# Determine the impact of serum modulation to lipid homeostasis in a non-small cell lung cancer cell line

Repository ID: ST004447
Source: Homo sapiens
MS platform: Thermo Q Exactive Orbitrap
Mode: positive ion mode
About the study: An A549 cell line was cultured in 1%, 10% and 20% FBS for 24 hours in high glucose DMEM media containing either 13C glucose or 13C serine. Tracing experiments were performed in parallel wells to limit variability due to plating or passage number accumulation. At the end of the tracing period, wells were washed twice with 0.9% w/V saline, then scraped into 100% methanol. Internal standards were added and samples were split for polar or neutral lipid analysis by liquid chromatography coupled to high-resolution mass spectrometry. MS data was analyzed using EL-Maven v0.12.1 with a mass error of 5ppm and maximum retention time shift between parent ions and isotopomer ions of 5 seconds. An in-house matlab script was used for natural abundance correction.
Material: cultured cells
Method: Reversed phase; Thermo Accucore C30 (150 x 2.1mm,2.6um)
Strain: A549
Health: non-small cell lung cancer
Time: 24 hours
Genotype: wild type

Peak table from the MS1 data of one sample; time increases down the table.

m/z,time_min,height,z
630.330,17.54,1.1e5,-
779.538,17.55,2.7e5,-
884.613,17.55,2.1e5,-
1123.863,17.55,1.8e5,-
851.614,17.55,1.6e5,-
600.466,17.55,1.4e5,-
889.630,17.55,2.2e5,-
794.259,17.55,1.8e5,3
777.532,17.55,1.7e5,-
281.050,17.55,1.2e5,-
779.570,17.56,8.6e5,1
773.550,17.56,6.5e5,1
763.654,17.56,5.7e5,-
771.543,17.56,3.9e5,-
752.574,17.56,2.9e5,-
559.423,17.56,2.4e5,-
749.060,17.56,2.2e5,-
523.599,17.56,2.1e5,-
714.505,17.56,2.0e5,-
240.109,17.56,1.9e5,-
748.054,17.56,1.9e5,-
789.512,17.56,1.7e5,-
755.079,17.56,1.5e5,-
775.556,17.57,9.3e5,1
772.546,17.57,4.2e5,-
756.083,17.57,1.7e5,-
1130.843,17.57,1.7e5,-
1140.340,17.57,1.4e5,-
751.571,17.59,3.9e5,-
772.574,17.59,2.7e5,-
772.512,17.59,1.6e5,-
522.595,17.60,5.4e5,-
752.556,17.60,5.1e5,1
822.521,17.60,2.8e5,-
1139.839,17.60,1.6e5,-
774.067,17.60,1.6e5,-
760.062,17.60,1.5e5,-
266.159,17.61,2.1e5,-
887.624,17.61,1.9e5,-
664.489,17.61,1.8e5,-
803.579,17.61,1.7e5,-
1143.356,17.61,1.6e5,-
775.071,17.62,2.2e5,-
805.587,17.62,2.1e5,-
783.650,17.63,9.2e5,1
815.585,17.63,4.2e5,-
787.663,17.63,3.6e5,-
814.582,17.63,3.3e5,-
820.523,17.63,3.2e5,1
758.055,17.63,2.5e5,-
681.550,17.63,2.3e5,-
823.530,17.63,2.3e5,-
572.326,17.63,2.1e5,-
324.200,17.63,1.7e5,-
907.598,17.63,1.3e5,-
778.634,17.64,1.1e6,-
678.541,17.64,6.8e5,1
700.571,17.64,3.2e5,1
801.572,17.64,2.8e5,-
688.579,17.64,2.7e5,1
770.054,17.64,2.0e5,-
745.048,17.64,1.6e5,-
1153.851,17.64,1.6e5,-
769.047,17.64,1.6e5,-
850.248,17.64,1.6e5,-
1131.853,17.64,1.3e5,-
796.260,17.65,6.0e5,-
799.533,17.65,4.4e5,1
816.588,17.65,3.5e5,-
338.216,17.65,1.7e5,-
819.336,17.66,3.4e5,-
783.062,17.66,2.4e5,-
484.346,17.66,1.6e5,-
333.299,17.66,1.2e5,-
744.492,17.67,6.7e5,-
817.592,17.67,4.3e5,1
760.463,17.67,1.6e5,-
788.079,17.67,1.5e5,-
781.623,17.68,4.3e5,-
753.523,17.68,2.9e5,-
797.582,17.68,2.5e5,-
774.600,17.68,2.5e5,-
525.273,17.68,2.4e5,-
703.211,17.68,1.7e5,-
372.099,17.68,1.3e5,-
770.507,17.69,6.8e5,-
729.535,17.69,6.4e5,-
752.520,17.69,3.6e5,-
849.548,17.69,2.7e5,-
846.538,17.69,2.3e5,-
1138.835,17.69,1.8e5,-
775.603,17.70,4.9e5,1
747.502,17.70,3.2e5,-
581.491,17.70,3.1e5,-
778.535,17.70,2.3e5,-
549.486,17.70,2.2e5,-
584.501,17.70,2.1e5,-
698.358,17.70,1.5e5,-
777.610,17.71,6.1e5,1
701.542,17.71,4.8e5,-
728.532,17.71,4.3e5,-
834.578,17.71,3.8e5,-
745.495,17.71,3.1e5,-
851.548,17.71,1.6e5,-
590.228,17.71,1.2e5,-
699.535,17.72,4.3e5,-
697.529,17.72,3.4e5,-
712.487,17.72,1.8e5,-
707.566,17.72,1.7e5,-
846.598,17.72,1.3e5,-
883.599,17.73,3.6e5,-
700.538,17.73,3.6e5,-
696.525,17.73,3.1e5,-
698.531,17.73,3.1e5,-
702.543,17.73,6.8e5,1
771.511,17.73,3.9e5,-
454.336,17.74,1.6e5,-
760.218,17.76,2.4e5,-
796.522,17.77,5.0e5,1
575.502,17.77,4.6e5,1
729.564,17.77,4.5e5,-
727.558,17.77,4.3e5,-
610.539,17.77,1.7e5,-
839.551,17.77,1.4e5,-
240.108,17.77,1.4e5,-
748.548,17.78,9.6e5,-
724.653,17.78,6.6e5,-
726.555,17.78,5.7e5,-
724.548,17.78,4.5e5,-
892.295,17.78,4.0e5,1
602.512,17.78,3.8e5,1
730.570,17.78,3.6e5,-
382.279,17.78,1.9e5,-
747.546,17.79,1.1e6,-
599.502,17.79,6.3e5,1
762.504,17.79,5.8e5,1
782.646,17.79,4.6e5,-
578.512,17.79,4.0e5,-
615.177,17.79,3.6e5,-
836.541,17.79,1.7e5,-
710.510,17.80,9.9e5,1
729.589,17.80,5.7e5,-
722.541,17.80,4.7e5,-
728.560,17.80,3.6e5,-
731.572,17.80,3.5e5,-
696.474,17.80,2.3e5,-
921.646,17.80,2.0e5,-
786.660,17.80,1.8e5,-
322.077,17.80,1.6e5,-
261.087,17.80,1.6e5,-
729.670,17.81,6.1e5,1
917.631,17.81,4.1e5,-
723.545,17.81,3.7e5,-
915.625,17.81,3.6e5,-
912.615,17.81,2.7e5,-
630.544,17.82,6.0e5,1
714.542,17.82,5.3e5,-
887.561,17.82,4.8e5,-
913.618,17.82,3.5e5,-
914.621,17.82,3.3e5,-
590.562,17.82,3.1e5,-
756.554,17.82,2.7e5,-
630.191,17.82,1.5e5,-
848.628,17.82,1.5e5,-
355.069,17.83,7.3e5,1
580.528,17.83,6.7e5,1
577.125,17.83,4.6e5,1
919.639,17.83,3.8e5,1
890.573,17.83,3.0e5,-
586.548,17.83,2.2e5,1
343.294,17.83,1.5e5,-
338.180,17.83,1.3e5,-
780.604,17.84,5.7e5,1
774.563,17.84,5.3e5,-
627.534,17.84,5.2e5,-
778.597,17.84,4.6e5,1
916.628,17.84,3.5e5,-
592.568,17.84,3.2e5,-
588.555,17.84,3.1e5,1
786.624,17.84,2.9e5,-
918.635,17.84,2.8e5,-
909.544,17.84,2.8e5,-
912.553,17.84,2.6e5,-
788.294,17.84,2.1e5,-
281.050,17.84,1.9e5,-
804.490,17.84,1.8e5,-
778.575,17.85,7.0e5,-
775.567,17.85,4.9e5,-
638.214,17.85,1.8e5,-
591.565,17.85,1.4e5,-
780.587,17.86,8.1e5,-
781.588,17.86,7.0e5,-
779.580,17.86,6.5e5,-
628.526,17.86,6.4e5,1
715.546,17.86,2.4e5,-
822.540,17.86,2.1e5,-
577.518,17.86,1.9e5,-
805.652,17.86,1.8e5,-
857.585,17.86,1.8e5,-
240.109,17.86,1.6e5,-
